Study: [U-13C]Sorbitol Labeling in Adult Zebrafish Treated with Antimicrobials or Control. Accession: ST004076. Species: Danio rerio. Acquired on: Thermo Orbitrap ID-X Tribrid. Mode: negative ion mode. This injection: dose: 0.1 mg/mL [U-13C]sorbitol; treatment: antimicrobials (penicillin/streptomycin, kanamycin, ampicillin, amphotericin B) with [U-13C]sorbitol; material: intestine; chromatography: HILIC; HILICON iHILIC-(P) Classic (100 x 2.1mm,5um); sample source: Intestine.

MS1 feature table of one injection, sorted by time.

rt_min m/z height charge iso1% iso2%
2.15 121.031 1.4e4 - - -
2.15 739.510 5.8e3 - - -
2.15 438.298 5.2e3 - - -
2.15 173.045 4.4e3 - - -
2.16 311.169 7.8e4 - - -
2.16 764.522 2.1e4 - - -
2.16 135.945 7.8e3 - - -
2.16 242.049 4.9e3 - - -
2.16 109.041 4.3e3 - - -
2.16 742.387 3.8e3 - - -
2.16 119.031 3.8e3 - - -
2.16 113.035 3.6e3 - - -
2.16 536.304 3.6e3 - - -
2.16 129.092 1.2e4 - - -
2.16 740.523 6.7e3 - - -
2.16 186.012 5.3e3 - - -
2.16 105.989 4.8e3 - - -
2.16 357.175 4.2e3 - - -
2.16 185.045 4.2e3 - - -
2.16 137.940 4.0e3 - - -
2.16 177.040 3.8e3 - - -
2.17 738.507 1.4e4 - - -
2.17 766.538 1.2e4 - - -
2.17 720.497 1.2e4 - - -
2.17 714.507 1.2e4 - - -
2.17 99.009 1.1e4 - - -
2.17 736.492 1.1e4 - - -
2.17 201.113 9.3e3 - - -
2.17 524.278 5.9e3 - - -
2.17 792.551 4.6e3 - - -
2.17 506.325 4.3e3 - - -
2.18 496.269 5.5e3 - - -
2.18 254.049 5.0e3 - - -
2.18 262.075 3.6e3 - - -
2.19 199.061 1.1e4 - - -
2.19 155.005 1.1e4 - - -
2.19 716.523 6.2e3 - - -
2.19 127.040 5.4e3 - - -
2.19 151.040 3.5e3 - - -
2.19 233.154 1.2e4 - - -
2.19 155.004 9.7e3 - - -
2.19 396.348 9.4e3 - - -
2.19 141.020 7.4e3 - - -
2.19 165.019 5.5e3 - - -
2.19 502.292 4.4e3 - - -
2.19 135.971 3.8e3 - - -
2.20 116.072 1.2e4 - - -
2.20 219.175 6.2e3 - - -
2.20 110.025 4.7e3 - - -
2.21 121.031 1.8e4 - - -
2.21 150.056 9.9e3 - - -
2.21 166.054 5.1e3 - - -
2.21 82.041 4.6e3 - - -
2.21 524.279 3.6e3 - - -
2.21 131.035 1.8e4 - - -
2.21 136.991 1.2e4 - - -
2.21 141.020 1.2e4 - - -
2.21 742.539 1.0e4 1 53 -
2.21 156.005 1.0e4 - - -
2.21 418.325 9.8e3 - - -
2.21 379.252 8.1e3 - - -
2.21 128.036 7.4e3 - - -
2.21 462.300 6.6e3 - - -
2.21 187.108 5.7e3 - - -
2.21 217.119 5.2e3 - - -
2.21 251.104 3.9e3 - - -
2.22 389.291 2.8e4 - - -
2.22 146.025 1.4e4 - - -
2.22 183.102 1.4e4 - - -
2.22 88.040 9.0e3 - - -
2.22 125.036 7.7e3 - - -
2.22 155.006 6.9e3 - - -
2.22 309.174 6.0e3 - - -
2.22 327.180 4.9e3 - - -
2.23 151.043 6.4e4 - - -
2.23 211.097 5.5e4 - - -
2.23 532.279 2.6e4 - - -
2.23 312.172 1.6e4 - - -
2.23 351.221 8.8e3 - - -
2.23 531.249 7.0e3 - - -
2.23 203.092 6.7e3 - - -
2.23 715.511 6.3e3 - - -
2.23 528.308 5.3e3 - - -
2.23 75.009 4.1e3 - - -
2.23 509.329 3.7e3 - - -
2.24 173.118 2.1e4 - - -
2.24 158.939 6.7e3 - - -
2.24 121.040 5.4e3 - - -
2.24 152.043 5.2e3 - - -
2.24 165.055 4.0e3 - - -
2.24 125.024 3.8e3 - - -
2.24 441.224 9.5e3 - - -
2.24 442.227 5.5e3 - - -
2.24 622.404 4.9e3 - - -
2.24 166.051 4.8e3 - - -
2.24 189.076 4.7e3 - - -
2.24 307.085 4.4e3 - - -
2.24 255.124 3.6e3 - - -
2.25 799.598 8.3e3 - - -
2.25 239.139 6.7e3 - - -
2.25 301.103 5.1e3 - - -
2.25 153.975 4.6e3 - - -
2.26 179.046 2.1e4 - - -
2.26 111.020 1.4e4 - - -
2.26 529.320 1.1e4 - - -
2.26 187.134 8.9e3 - - -
2.26 597.308 5.9e3 - - -
2.26 465.318 4.7e3 - - -
2.27 157.087 9.6e4 1 5 -
2.27 761.581 8.2e4 1 47 -
2.27 248.096 2.8e4 1 11 -
2.27 344.153 1.6e4 - - -
2.27 114.934 1.3e4 - - -
2.27 885.549 6.7e4 - - -
2.32 248.080 1.3e5 - - -
2.32 125.900 9.3e4 - - -
2.32 397.186 8.4e4 - - -
2.32 202.079 2.1e4 - - -
2.33 207.059 9.3e4 - - -
2.33 233.030 9.0e4 - - -
2.33 356.103 5.4e4 - - -
2.33 103.957 3.5e4 - - -
2.33 524.278 2.9e4 - - -
2.33 143.071 8.5e4 1 7 -
2.33 131.071 5.0e4 - - -
2.33 193.108 3.3e4 - - -
2.33 189.113 2.0e4 - - -
2.33 454.284 1.7e4 - - -
2.33 248.973 1.6e4 - - -
2.33 466.330 1.6e4 - - -
2.33 504.310 1.5e4 - - -
2.33 549.301 1.4e4 - - -
2.33 209.066 1.4e4 - - -
2.33 283.108 1.2e4 - - -
2.33 559.294 1.2e4 - - -
2.33 146.025 1.0e4 - - -
2.34 301.104 5.0e4 - - -
2.34 241.083 4.8e4 - - -
2.34 159.102 2.8e4 - - -
2.34 227.092 2.4e4 - - -
2.34 135.045 2.2e4 - - -
2.34 304.078 1.7e4 - - -
2.34 134.047 1.6e4 - - -
2.34 296.096 1.4e4 - - -
2.34 151.043 1.0e4 - - -
2.34 112.999 9.9e3 - - -
2.34 239.119 9.7e3 - - -
2.34 175.097 9.6e3 - - -
2.34 614.307 8.2e3 - - -
2.35 228.033 1.2e5 - - -
2.35 283.264 3.6e4 - - -
2.35 99.009 2.8e4 - - -
2.35 134.865 1.2e4 - - -
2.35 171.102 1.1e4 - - -
2.35 250.093 1.1e4 - - -
2.35 150.056 8.1e3 - - -
2.35 203.092 7.9e3 - - -
2.35 230.030 6.6e3 - - -
2.35 157.123 5.7e4 - - -
2.35 173.082 3.2e4 - - -
2.35 133.992 2.0e4 - - -
2.35 281.248 1.7e4 - - -
2.35 389.291 1.4e4 - - -
2.35 166.051 1.3e4 - - -
2.35 327.233 1.2e4 - - -
2.35 87.009 8.2e3 - - -
2.35 115.076 7.5e3 - - -
2.35 261.128 7.5e3 - - -
2.35 263.140 7.1e3 - - -
2.35 159.030 6.8e3 - - -
2.35 215.092 6.5e3 - - -
2.35 154.087 5.1e3 - - -
2.35 325.129 5.0e3 - - -
2.36 496.268 2.0e4 1 33 -
2.36 211.097 8.3e3 - - -
2.36 325.184 7.2e3 - - -
2.36 186.085 6.5e3 - - -
2.36 330.138 6.5e3 - - -
2.36 158.939 6.3e3 - - -
2.36 199.170 5.7e3 - - -
2.36 201.113 5.2e3 - - -
2.36 136.991 4.9e3 - - -
2.37 119.037 5.8e4 - - -
2.37 145.014 3.5e4 - - -
2.37 293.176 2.7e4 - - -
2.37 132.868 2.6e4 - - -
2.37 199.061 7.2e3 - - -
2.37 227.129 6.5e3 - - -
2.37 549.288 5.1e3 - - -
2.37 173.045 4.7e3 - - -
2.38 121.039 9.2e3 - - -
2.38 122.025 4.1e3 - - -
2.38 115.040 1.1e5 1 4 -
2.38 185.082 9.0e4 - - -
2.38 120.038 5.2e4 - - -
2.38 119.038 2.4e4 - - -
2.38 165.055 2.2e4 - - -
2.38 256.236 1.4e4 - - -
2.38 279.233 1.2e4 - - -
2.38 417.322 1.2e4 - - -
